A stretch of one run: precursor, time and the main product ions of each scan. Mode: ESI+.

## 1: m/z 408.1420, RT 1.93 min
strong (>30%): 217.0699 232.0721 241.0766
medium (5-30%): 144.0369 153.0431 166.0449 175.0498 194.0801 195.0577 195.0887 204.0624 210.0768 223.0664 235.0792 242.0777 273.0491 287.0653 320.1073

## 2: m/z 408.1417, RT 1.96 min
strong (>30%): 217.0693 232.0714 235.0798 241.0769
medium (5-30%): 144.0365 153.0419 166.0457 175.0493 194.0804 195.0551 195.0882 204.0614 210.0767 223.0671 269.0561 273.0496 287.0658 320.1055

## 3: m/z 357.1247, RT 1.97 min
strong (>30%): 195.0871
medium (5-30%): 131.0009 138.0650 149.0118 167.0216 196.0898

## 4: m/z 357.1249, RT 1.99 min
strong (>30%): 195.0875
medium (5-30%): 131.0004 138.0657 149.0122 167.0213 196.0899 343.0948

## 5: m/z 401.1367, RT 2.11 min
strong (>30%): 195.0880
medium (5-30%): 134.9977 138.0607 151.0950 158.0581 170.9979 196.0922 312.1199 329.0842 341.0786
weak (<5%): 131.0039

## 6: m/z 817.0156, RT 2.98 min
strong (>30%): 419.0038 421.0007
medium (5-30%): 221.0194 238.9852 420.0079 422.0041 422.9982

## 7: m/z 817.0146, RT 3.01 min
strong (>30%): 419.0040 421.0008
medium (5-30%): 221.0192 238.9851 420.0073 422.0052 422.9988
weak (<5%): 240.9815

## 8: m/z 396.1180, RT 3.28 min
strong (>30%): 243.0865 335.0669 349.0816 359.0646 373.0792 377.1456
medium (5-30%): 172.0877 216.0768 244.0871 279.0861 317.0551 331.0673 350.0834 355.0687 356.1256 374.0803 377.0746 393.2061

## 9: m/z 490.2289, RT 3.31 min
strong (>30%): 331.0808
medium (5-30%): 276.1133 277.1132 332.0832

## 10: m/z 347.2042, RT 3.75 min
strong (>30%): 347.2038
medium (5-30%): 143.0945 145.0502 159.0654 167.0197 187.0264 202.1079 205.0364 216.1223
weak (<5%): 123.1173 149.0126 206.0405 228.1240

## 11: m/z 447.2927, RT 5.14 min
strong (>30%): 447.2961
medium (5-30%): 149.0599
weak (<5%): 149.0121

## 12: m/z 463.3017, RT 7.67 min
strong (>30%): 463.3033
medium (5-30%): 156.0762

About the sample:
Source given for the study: food metagenome
MS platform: maXis
Preparation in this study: Standard global foodomics ethanol extraction; C18 reversed-phase UHPLC; Bruker maXis Impact QTOF, positive polarity LC-MS/MS.
This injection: method: C18 RP-UHPLC, positive mode, Bruker maXis Impact; extract: ethanol extraction; material: Monster (probably); beverage category: soda
Dataset: GFOP beverage
Tags: food, beverage
